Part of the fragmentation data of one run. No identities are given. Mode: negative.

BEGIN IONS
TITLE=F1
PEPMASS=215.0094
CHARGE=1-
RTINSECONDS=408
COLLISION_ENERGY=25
214.9596 1
215.0093 100
215.0482 1
215.0574 1
215.1274 1
END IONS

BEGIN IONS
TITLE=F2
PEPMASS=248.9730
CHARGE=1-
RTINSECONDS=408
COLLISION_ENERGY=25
112.9847 5
154.9728 1
248.9729 100
END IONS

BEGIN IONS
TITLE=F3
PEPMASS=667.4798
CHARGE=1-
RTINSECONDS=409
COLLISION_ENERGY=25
105.7850 30
183.2344 32
301.2241 100
END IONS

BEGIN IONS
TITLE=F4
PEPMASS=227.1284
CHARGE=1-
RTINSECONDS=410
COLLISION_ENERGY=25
115.9195 33
116.8671 14
130.9824 32
158.9770 72
165.1269 29
183.1022 20
183.1379 78
227.1279 100
END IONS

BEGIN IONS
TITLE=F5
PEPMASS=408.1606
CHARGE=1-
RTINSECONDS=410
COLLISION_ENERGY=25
77.1934 73
85.3830 68
110.9261 66
113.8323 60
118.6500 65
126.2070 82
163.5085 56
361.7548 66
382.1833 100
END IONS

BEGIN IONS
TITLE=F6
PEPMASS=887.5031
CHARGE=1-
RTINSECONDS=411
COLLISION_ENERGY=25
113.0237 9
144.8904 7
147.9284 7
153.8287 7
227.8153 13
246.8935 8
281.2489 90
283.2426 25
301.2082 10
301.2403 9
327.2326 62
758.1026 7
819.5201 100
END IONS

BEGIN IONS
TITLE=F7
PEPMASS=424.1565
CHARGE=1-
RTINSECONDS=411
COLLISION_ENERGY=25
99.9245 87
115.9199 88
301.2137 100
379.1608 56
END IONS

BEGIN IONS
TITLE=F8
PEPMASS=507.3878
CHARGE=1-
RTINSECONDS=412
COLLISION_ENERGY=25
223.8710 2
282.2504 3
301.2396 5
392.9705 3
414.2276 3
424.1914 2
507.3877 100
END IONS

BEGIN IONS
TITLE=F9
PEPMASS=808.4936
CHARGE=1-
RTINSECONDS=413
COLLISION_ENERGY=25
78.8748 21
110.9215 29
115.9196 29
228.2518 29
228.2728 36
283.2407 22
301.2178 80
303.2316 47
327.2320 100
808.5001 70
END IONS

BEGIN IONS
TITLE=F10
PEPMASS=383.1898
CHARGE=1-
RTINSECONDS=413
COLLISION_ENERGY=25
99.9243 13
112.8853 6
116.9274 21
203.1221 6
236.8220 6
301.2127 11
368.2048 6
371.1822 7
383.1891 100
END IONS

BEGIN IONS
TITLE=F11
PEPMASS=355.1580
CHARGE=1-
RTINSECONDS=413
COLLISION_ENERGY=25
99.9250 9
116.9276 29
135.0705 5
301.2018 8
301.2354 9
355.1578 100
END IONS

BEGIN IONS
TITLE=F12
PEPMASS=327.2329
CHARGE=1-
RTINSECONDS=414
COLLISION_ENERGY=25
75.0078 33
84.8889 14
136.9586 20
146.9375 20
229.2607 25
283.2425 54
301.2221 18
327.2292 100
END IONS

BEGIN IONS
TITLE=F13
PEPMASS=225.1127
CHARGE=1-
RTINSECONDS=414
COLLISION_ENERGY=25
86.1106 12
181.1226 29
207.1024 18
214.9027 11
225.1134 100
END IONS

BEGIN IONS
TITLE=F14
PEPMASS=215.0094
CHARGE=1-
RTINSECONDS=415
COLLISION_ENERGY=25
214.9601 1
214.9705 1
215.0093 100
215.0484 1
215.0580 1
215.1280 1
END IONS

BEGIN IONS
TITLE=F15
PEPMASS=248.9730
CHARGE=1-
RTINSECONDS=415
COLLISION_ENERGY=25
112.9846 5
154.9725 1
248.9729 100
END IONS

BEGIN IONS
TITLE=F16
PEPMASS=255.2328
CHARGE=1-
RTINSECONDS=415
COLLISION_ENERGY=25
186.9285 4
255.2324 100
END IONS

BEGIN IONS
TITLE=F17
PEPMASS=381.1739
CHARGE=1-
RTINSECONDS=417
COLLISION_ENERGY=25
99.9249 16
115.9197 8
116.9270 25
118.0358 5
183.1973 6
227.2448 17
242.9465 5
295.7766 6
301.2137 8
318.8547 6
381.1734 100
END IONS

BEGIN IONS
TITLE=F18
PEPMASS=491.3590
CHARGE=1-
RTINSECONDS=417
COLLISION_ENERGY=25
87.4586 37
167.7880 43
227.0268 100
301.2117 64
491.3629 44
END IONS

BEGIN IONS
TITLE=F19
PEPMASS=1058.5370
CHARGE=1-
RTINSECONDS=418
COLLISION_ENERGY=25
112.9847 100
180.9729 8
226.9184 6
226.9419 4
266.2058 3
301.2240 6
END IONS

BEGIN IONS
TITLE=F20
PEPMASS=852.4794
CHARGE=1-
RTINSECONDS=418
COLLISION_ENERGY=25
110.9346 10
138.9323 9
140.0106 10
168.0449 9
229.1969 11
277.2183 56
283.2423 41
301.2279 26
327.2325 100
474.2643 16
523.3277 9
609.4957 9
784.4937 82
END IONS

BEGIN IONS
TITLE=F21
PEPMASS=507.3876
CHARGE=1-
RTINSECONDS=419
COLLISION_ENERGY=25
101.0532 1
126.8447 1
160.8959 1
203.1465 1
230.0793 1
301.2344 1
313.1266 1
472.5514 1
507.3875 100
END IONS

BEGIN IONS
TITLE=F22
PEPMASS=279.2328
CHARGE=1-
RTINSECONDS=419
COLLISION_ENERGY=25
90.0307 2
279.2328 100
END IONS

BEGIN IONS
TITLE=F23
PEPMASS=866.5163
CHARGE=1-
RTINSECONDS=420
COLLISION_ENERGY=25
110.9291 9
112.9845 100
255.2311 9
301.2151 26
343.2285 8
690.9792 8
806.5311 20
END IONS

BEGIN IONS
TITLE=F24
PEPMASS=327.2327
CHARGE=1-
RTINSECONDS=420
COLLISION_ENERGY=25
75.0072 21
146.9379 21
229.1956 18
283.2430 69
289.2929 21
301.2035 36
301.2428 33
306.0309 19
327.2293 100
END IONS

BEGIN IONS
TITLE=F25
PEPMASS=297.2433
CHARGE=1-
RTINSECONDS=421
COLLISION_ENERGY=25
297.2067 9
297.2431 100
297.2780 2
END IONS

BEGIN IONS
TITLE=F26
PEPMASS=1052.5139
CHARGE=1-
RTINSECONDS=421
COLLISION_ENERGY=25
112.9847 100
174.9554 41
301.2256 44
553.9312 12
629.3958 12
759.8231 17
993.4415 14
END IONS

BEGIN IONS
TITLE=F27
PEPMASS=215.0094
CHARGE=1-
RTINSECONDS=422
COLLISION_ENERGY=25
214.9597 1
215.0093 100
215.1277 1
END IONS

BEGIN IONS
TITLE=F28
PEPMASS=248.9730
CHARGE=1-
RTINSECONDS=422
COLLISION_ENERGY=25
112.9846 4
154.9734 1
248.9729 100
END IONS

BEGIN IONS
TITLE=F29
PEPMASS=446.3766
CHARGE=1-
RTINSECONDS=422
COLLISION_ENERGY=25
174.9554 1
301.2143 1
351.7697 1
446.3766 100
END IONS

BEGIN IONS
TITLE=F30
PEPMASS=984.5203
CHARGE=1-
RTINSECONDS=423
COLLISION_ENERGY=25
110.9239 10
112.9847 100
180.9726 10
203.1310 7
348.2888 8
624.8494 8
END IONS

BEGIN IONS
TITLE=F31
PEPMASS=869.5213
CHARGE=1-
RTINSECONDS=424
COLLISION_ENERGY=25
163.1830 14
172.0155 12
267.2334 26
301.2073 29
301.2408 17
303.2352 16
329.2487 32
499.5744 16
565.2768 16
591.6268 13
720.7834 14
775.1700 12
869.5247 100
END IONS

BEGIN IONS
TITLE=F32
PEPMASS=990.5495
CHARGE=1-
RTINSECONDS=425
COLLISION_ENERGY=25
112.9846 100
168.2083 9
234.2219 9
301.2104 34
END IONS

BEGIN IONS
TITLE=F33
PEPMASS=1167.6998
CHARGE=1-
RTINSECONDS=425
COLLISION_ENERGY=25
87.0080 17
143.8651 12
144.8822 16
155.9489 11
158.0442 13
301.2277 32
306.0829 87
392.2307 13
879.7804 15
1167.7043 100
END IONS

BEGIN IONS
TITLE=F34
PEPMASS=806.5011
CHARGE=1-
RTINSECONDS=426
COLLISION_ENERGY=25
110.9270 20
116.9349 20
144.8832 25
152.9945 57
240.2734 21
245.1542 26
255.2330 42
261.0996 24
279.2314 96
283.2638 71
285.1331 19
303.2339 43
327.2337 26
343.2269 74
391.2255 23
439.2263 27
557.0927 22
719.4720 100
END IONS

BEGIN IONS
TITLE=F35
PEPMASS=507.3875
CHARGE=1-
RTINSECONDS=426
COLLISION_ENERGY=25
79.0063 1
88.0547 1
110.9259 2
189.0943 1
282.2530 2
301.2258 3
503.6155 1
507.3876 100
END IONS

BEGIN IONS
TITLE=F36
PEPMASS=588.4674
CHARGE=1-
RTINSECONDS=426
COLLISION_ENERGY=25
110.9310 1
112.9845 1
147.1132 1
179.1191 1
249.1503 1
301.2347 3
303.2322 2
453.6648 1
528.3135 1
588.4672 100
END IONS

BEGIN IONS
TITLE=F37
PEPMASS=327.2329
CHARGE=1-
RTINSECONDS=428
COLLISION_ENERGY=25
75.0077 29
229.1966 19
283.2416 52
301.2202 23
302.9444 14
327.2283 100
END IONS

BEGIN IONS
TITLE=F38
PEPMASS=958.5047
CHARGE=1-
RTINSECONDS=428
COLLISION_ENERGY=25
112.9846 100
115.8400 5
132.9486 5
180.9726 7
183.2038 4
301.2201 17
331.7444 5
654.4373 5
750.7229 5
874.6969 6
END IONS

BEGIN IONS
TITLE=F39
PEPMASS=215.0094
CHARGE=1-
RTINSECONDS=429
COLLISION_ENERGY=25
214.9595 1
215.0093 100
215.0483 1
215.0574 1
215.1285 1
END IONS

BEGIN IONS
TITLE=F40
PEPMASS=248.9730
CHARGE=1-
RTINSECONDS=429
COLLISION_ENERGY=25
112.9846 3
154.9730 1
248.9730 100
END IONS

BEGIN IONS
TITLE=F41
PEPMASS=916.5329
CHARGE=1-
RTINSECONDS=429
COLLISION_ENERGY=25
110.9303 20
112.9846 100
301.2080 38
539.8307 18
554.3366 16
END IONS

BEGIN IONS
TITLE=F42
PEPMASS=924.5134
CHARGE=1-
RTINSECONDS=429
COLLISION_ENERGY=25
78.9578 29
152.9949 100
168.0408 19
171.0045 28
284.2465 19
301.2312 69
327.2331 49
328.2358 49
433.2356 29
434.2407 48
817.0973 22
864.5439 52
924.5090 75
END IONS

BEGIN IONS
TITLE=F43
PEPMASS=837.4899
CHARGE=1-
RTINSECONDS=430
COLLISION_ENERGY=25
152.9955 5
279.2328 100
301.2239 6
415.2254 3
489.2620 3
507.2728 3
769.3413 3
769.5033 84
END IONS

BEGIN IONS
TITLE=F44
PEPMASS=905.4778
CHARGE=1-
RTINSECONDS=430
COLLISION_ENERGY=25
152.9953 6
279.2330 87
301.2298 12
320.1263 4
323.0618 4
676.3041 4
769.5041 100
770.6696 5
END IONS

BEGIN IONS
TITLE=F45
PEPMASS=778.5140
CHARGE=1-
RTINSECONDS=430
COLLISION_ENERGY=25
203.0135 1
255.2335 5
301.2312 5
343.2261 2
408.4845 1
544.0842 2
617.6023 2
778.5146 100
END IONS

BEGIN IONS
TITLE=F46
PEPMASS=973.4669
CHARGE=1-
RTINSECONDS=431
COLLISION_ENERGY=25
152.9957 9
276.8197 8
279.2328 76
293.1022 10
769.5018 100
END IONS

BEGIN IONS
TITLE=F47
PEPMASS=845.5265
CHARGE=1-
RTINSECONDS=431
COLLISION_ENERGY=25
110.9264 14
279.2321 21
320.8229 15
387.9127 13
406.1559 14
749.4893 14
815.0387 16
845.5220 100
END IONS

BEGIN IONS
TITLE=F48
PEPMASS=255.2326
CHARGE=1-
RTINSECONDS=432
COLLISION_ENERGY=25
211.1683 3
255.2323 100
END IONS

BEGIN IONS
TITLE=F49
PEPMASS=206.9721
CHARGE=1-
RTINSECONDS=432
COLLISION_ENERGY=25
118.9919 12
121.0287 9
162.9821 100
163.0035 5
163.0377 3
163.0757 4
163.1122 5
164.8951 5
206.9725 50
END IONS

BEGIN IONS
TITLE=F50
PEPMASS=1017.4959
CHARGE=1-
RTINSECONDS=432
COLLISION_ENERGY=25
96.0554 7
241.0119 11
255.2333 7
292.7820 7
301.2304 21
318.2190 7
391.2257 9
881.5201 100
END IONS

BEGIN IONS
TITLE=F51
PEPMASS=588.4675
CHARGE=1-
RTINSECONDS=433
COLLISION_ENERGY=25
108.1217 3
144.8786 4
211.9940 3
227.2351 9
288.8511 3
301.2223 6
303.2336 10
488.3745 4
528.3113 4
588.4667 100
END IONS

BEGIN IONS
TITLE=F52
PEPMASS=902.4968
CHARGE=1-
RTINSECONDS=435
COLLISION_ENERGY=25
140.0110 5
144.8811 4
229.1950 5
229.9084 4
283.2117 3
283.2436 39
297.2263 3
301.2368 4
303.2323 4
304.2338 7
305.2403 5
327.2328 100
377.1687 4
506.2589 3
524.2752 13
834.3407 5
834.5085 58
842.5446 8
END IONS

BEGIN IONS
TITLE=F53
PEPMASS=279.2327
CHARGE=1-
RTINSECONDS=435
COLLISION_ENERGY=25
229.2525 3
279.2327 100
END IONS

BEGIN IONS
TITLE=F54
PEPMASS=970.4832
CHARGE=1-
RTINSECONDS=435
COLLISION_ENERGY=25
138.0104 12
283.2430 34
301.2108 38
301.2499 21
327.2334 100
524.2828 13
567.3499 13
834.5110 97
END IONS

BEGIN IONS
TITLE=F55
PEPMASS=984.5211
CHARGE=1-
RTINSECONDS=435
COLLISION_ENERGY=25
82.3927 4
112.9846 100
166.7112 4
180.9721 7
215.7355 5
END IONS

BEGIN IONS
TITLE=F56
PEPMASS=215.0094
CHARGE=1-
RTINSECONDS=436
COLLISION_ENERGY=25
214.9601 1
214.9702 1
215.0093 100
215.0482 1
215.0575 1
215.1279 1
END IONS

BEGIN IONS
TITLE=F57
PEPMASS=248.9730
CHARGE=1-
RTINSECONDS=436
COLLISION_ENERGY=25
112.9848 1
248.9730 100
END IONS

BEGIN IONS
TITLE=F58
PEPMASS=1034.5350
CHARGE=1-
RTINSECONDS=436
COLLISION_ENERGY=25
112.9846 100
144.8726 4
145.1471 4
168.0239 6
180.9730 6
229.0168 5
605.2079 4
955.4152 5
END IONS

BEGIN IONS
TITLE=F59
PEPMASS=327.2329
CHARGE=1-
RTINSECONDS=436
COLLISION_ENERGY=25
114.9010 20
197.2029 18
283.2446 100
327.2303 96
END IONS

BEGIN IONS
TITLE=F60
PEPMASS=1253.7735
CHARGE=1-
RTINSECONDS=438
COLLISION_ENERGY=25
175.1690 8
275.1651 7
277.1812 11
296.8308 7
301.2298 24
314.6871 8
417.3837 8
437.2502 12
483.0837 7
655.4209 100
709.4229 10
END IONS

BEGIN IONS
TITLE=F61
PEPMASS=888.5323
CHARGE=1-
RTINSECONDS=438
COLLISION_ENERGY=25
283.2418 18
301.2173 69
303.2328 100
318.3235 16
327.2336 44
838.5378 59
END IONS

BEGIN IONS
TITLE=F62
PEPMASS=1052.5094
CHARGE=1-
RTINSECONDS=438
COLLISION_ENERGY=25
112.9845 100
180.9721 12
197.2015 7
380.1267 7
380.3671 6
427.1337 6
457.2067 7
745.4703 6
810.8228 8
END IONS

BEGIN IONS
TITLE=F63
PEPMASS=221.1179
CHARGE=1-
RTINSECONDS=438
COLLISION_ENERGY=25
152.0469 100
171.0486 22
177.0350 59
177.0914 31
221.1179 85
END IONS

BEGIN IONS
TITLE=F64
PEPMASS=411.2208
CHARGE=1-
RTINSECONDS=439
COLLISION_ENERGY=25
99.9246 5
110.9373 3
115.9203 5
116.9276 18
126.0666 3
164.8835 3
301.2083 6
411.2210 100
END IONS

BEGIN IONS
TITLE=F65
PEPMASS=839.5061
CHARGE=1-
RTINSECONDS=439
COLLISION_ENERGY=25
168.0427 11
224.0661 7
253.2190 7
279.2329 99
281.2487 98
283.2428 19
284.2454 12
301.1996 8
301.2352 19
303.2327 78
304.2361 46
327.2336 39
328.2358 33
343.0919 8
513.6756 7
771.5195 100
786.3994 7
789.5211 18
END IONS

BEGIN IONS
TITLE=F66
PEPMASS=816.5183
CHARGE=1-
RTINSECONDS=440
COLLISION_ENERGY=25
112.9852 10
152.9950 10
183.9076 9
194.0227 11
255.2323 61
283.2444 16
293.2095 9
301.2057 13
301.2380 9
316.0352 9
327.2313 44
332.1219 9
391.2260 44
463.2253 10
506.2871 14
624.0197 9
756.5268 15
816.5188 100
END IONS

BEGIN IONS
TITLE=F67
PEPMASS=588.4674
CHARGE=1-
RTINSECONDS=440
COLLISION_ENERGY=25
301.2115 4
303.2321 6
395.9132 4
588.4677 100
END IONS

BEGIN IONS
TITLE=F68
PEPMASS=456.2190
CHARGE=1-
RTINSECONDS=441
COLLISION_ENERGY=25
75.8005 27
78.6640 27
99.9246 53
301.2108 90
411.2212 100
END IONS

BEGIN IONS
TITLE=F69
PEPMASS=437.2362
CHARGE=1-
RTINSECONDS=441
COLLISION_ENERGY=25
99.9245 9
115.9196 4
116.9277 16
144.8771 2
152.9947 2
343.7255 3
437.2366 100
END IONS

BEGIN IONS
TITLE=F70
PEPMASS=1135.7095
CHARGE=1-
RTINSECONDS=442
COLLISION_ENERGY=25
110.9351 3
116.8745 3
126.8336 3
175.9659 2
205.1590 8
277.1790 3
301.2336 8
315.6803 3
429.9977 3
567.3255 3
615.3555 14
657.3669 9
875.5309 39
917.5417 11
929.5502 4
1025.4515 4
1135.7092 100
END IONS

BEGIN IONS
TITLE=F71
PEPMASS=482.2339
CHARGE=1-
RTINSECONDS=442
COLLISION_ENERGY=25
99.9247 54
110.9358 14
115.9200 61
144.8931 16
144.9223 19
145.0832 14
149.0057 13
155.9156 13
230.2035 17
249.2477 14
301.1418 15
437.2362 100
446.0745 15
END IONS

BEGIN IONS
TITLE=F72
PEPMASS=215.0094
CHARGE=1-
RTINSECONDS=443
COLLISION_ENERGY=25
214.9606 1
215.0094 100
215.0484 1
215.0580 1
215.1274 1
END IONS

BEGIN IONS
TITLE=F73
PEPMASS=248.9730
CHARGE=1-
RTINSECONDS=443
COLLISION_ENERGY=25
112.9847 2
154.9728 1
248.9730 100
END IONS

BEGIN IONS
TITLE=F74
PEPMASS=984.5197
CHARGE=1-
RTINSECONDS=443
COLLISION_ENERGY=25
96.9942 2
112.9846 100
180.9731 9
301.2379 4
327.2339 2
END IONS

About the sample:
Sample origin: Mus musculus
Acquired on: Thermo Q Exactive Plus Orbitrap
Genotype: wild type
Material: liver
Time: 3 h NAC
Method: negative mode, reversed phase C18
Treatment: 24 h fasting then N-acetylcysteine
This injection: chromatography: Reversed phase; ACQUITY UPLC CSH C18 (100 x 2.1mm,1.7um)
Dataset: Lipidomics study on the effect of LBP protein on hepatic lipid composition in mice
